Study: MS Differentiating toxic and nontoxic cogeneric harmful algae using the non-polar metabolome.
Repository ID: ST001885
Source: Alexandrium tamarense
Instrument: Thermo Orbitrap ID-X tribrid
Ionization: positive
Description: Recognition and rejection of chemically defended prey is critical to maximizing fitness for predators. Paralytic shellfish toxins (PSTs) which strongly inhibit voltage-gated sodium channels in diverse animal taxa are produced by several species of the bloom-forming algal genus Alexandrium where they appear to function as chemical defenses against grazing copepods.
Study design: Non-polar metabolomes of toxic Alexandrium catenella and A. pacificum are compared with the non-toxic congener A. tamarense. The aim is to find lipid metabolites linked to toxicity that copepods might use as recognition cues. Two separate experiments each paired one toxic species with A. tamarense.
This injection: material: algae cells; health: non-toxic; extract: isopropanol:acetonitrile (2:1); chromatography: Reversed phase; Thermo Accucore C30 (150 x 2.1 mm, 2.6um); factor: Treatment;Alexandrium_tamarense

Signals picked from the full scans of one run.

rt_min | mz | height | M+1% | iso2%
6.90 | 1654.219 | 5.7e5 | - | -
6.90 | 847.664 | 5.6e5 | - | -
6.90 | 1413.079 | 4.8e5 | 81 | -
6.90 | 1363.063 | 4.6e5 | 111 | -
6.90 | 874.690 | 4.2e5 | 82 | -
6.90 | 953.763 | 4.0e5 | - | -
6.90 | 966.812 | 3.8e5 | - | -
6.91 | 479.392 | 1.4e6 | - | -
6.91 | 908.734 | 1.3e6 | 63 | -
6.91 | 863.616 | 9.5e5 | 50 | -
6.91 | 942.754 | 8.9e5 | - | -
6.91 | 808.645 | 8.7e5 | 58 | -
6.91 | 1166.865 | 7.4e5 | 47 | -
6.91 | 1010.781 | 5.2e5 | 73 | -
6.91 | 853.575 | 3.7e5 | - | -
6.91 | 901.769 | 3.7e5 | - | -
6.91 | 765.578 | 3.5e5 | - | -
6.92 | 1002.812 | 1.2e6 | 85 | -
6.92 | 960.765 | 6.8e5 | - | -
6.92 | 890.687 | 6.5e5 | 47 | -
6.92 | 338.342 | 5.3e5 | - | -
6.92 | 990.724 | 5.2e5 | - | -
6.92 | 989.721 | 5.1e5 | - | -
6.92 | 955.722 | 3.6e5 | - | -
6.93 | 938.693 | 5.3e5 | - | -
6.93 | 413.266 | 4.8e5 | - | -
6.93 | 954.718 | 3.6e5 | - | -
6.94 | 1016.828 | 8.9e5 | 58 | 21
6.94 | 839.674 | 7.2e5 | 46 | -
6.94 | 1075.850 | 5.2e5 | - | -
6.94 | 1009.769 | 3.3e5 | - | -
6.95 | 834.718 | 2.1e6 | 60 | 19
6.95 | 915.647 | 1.2e6 | 63 | -
6.95 | 1178.917 | 1.2e6 | 79 | 29
6.95 | 744.593 | 1.1e6 | 64 | -
6.95 | 980.770 | 1.1e6 | 68 | -
6.95 | 915.727 | 9.2e5 | - | -
6.95 | 553.440 | 9.0e5 | - | -
6.95 | 860.734 | 8.3e5 | 59 | -
6.95 | 994.786 | 8.0e5 | 71 | -
6.95 | 886.747 | 4.4e5 | - | -
6.95 | 837.658 | 4.0e5 | - | -
6.95 | 1414.059 | 3.5e5 | 102 | -
6.95 | 905.684 | 3.3e5 | 68 | -
6.96 | 965.663 | 2.3e6 | 86 | -
6.96 | 898.692 | 1.8e6 | - | -
6.96 | 872.677 | 1.5e6 | 56 | -
6.96 | 1192.881 | 1.2e6 | 63 | 45
6.96 | 973.711 | 1.0e6 | - | -
6.96 | 972.707 | 9.8e5 | - | -
6.96 | 964.720 | 7.3e5 | - | -
6.97 | 1081.308 | 2.9e6 | 104 | 92
6.97 | 990.833 | 2.7e6 | 46 | 21
6.97 | 1030.786 | 2.7e6 | 82 | -
6.97 | 1044.802 | 1.9e6 | 80 | -
6.97 | 899.695 | 1.9e6 | 26 | -
6.97 | 982.749 | 1.7e6 | 84 | -
6.97 | 1004.849 | 1.6e6 | 50 | 16
6.97 | 780.629 | 1.4e6 | 54 | -
6.97 | 989.742 | 1.3e6 | - | -
6.97 | 900.729 | 1.2e6 | 62 | -
6.97 | 926.745 | 9.2e5 | - | -
6.97 | 946.771 | 8.9e5 | 51 | -
6.97 | 1095.323 | 7.5e5 | 71 | 88
6.97 | 936.765 | 7.4e5 | 55 | -
6.97 | 1052.828 | 6.4e5 | 86 | -
6.97 | 173.448 | 6.3e5 | - | -
6.97 | 552.433 | 6.0e5 | - | -
6.97 | 1076.853 | 5.9e5 | - | -
6.97 | 554.444 | 5.6e5 | - | -
6.97 | 1016.849 | 5.1e5 | 81 | -
6.97 | 1082.328 | 4.7e5 | 69 | 88
6.97 | 1753.333 | 4.5e5 | 106 | 68
6.97 | 796.645 | 4.2e5 | - | -
6.97 | 1107.324 | 4.0e5 | 85 | -
6.97 | 1008.765 | 3.8e5 | - | -
6.98 | 978.833 | 2.5e6 | 67 | 18
6.98 | 948.708 | 2.3e6 | 88 | 35
6.98 | 988.739 | 1.3e6 | - | -
6.98 | 1313.048 | 6.4e5 | 86 | -
6.98 | 922.761 | 5.4e5 | 53 | -
6.98 | 917.579 | 4.3e5 | - | -
6.99 | 890.723 | 9.3e5 | 66 | 19
6.99 | 1652.291 | 7.7e5 | 85 | -
6.99 | 1656.243 | 6.6e5 | 99 | 88
6.99 | 886.750 | 6.5e5 | - | -
6.99 | 876.708 | 6.5e5 | 68 | -
6.99 | 1218.948 | 5.2e5 | 102 | -
6.99 | 1651.288 | 4.6e5 | - | -
6.99 | 855.590 | 4.4e5 | 68 | -
7.00 | 863.696 | 3.1e6 | 39 | -
7.00 | 822.661 | 1.5e6 | 64 | -
7.00 | 930.754 | 1.3e6 | - | -
7.00 | 865.632 | 1.1e6 | - | -
7.00 | 1108.802 | 4.2e5 | - | -
7.00 | 748.611 | 4.1e5 | - | -
7.00 | 361.222 | 3.8e5 | - | -
7.00 | 907.603 | 3.6e5 | - | -
7.00 | 852.729 | 3.5e5 | 85 | -
7.00 | 854.687 | 3.5e5 | - | -
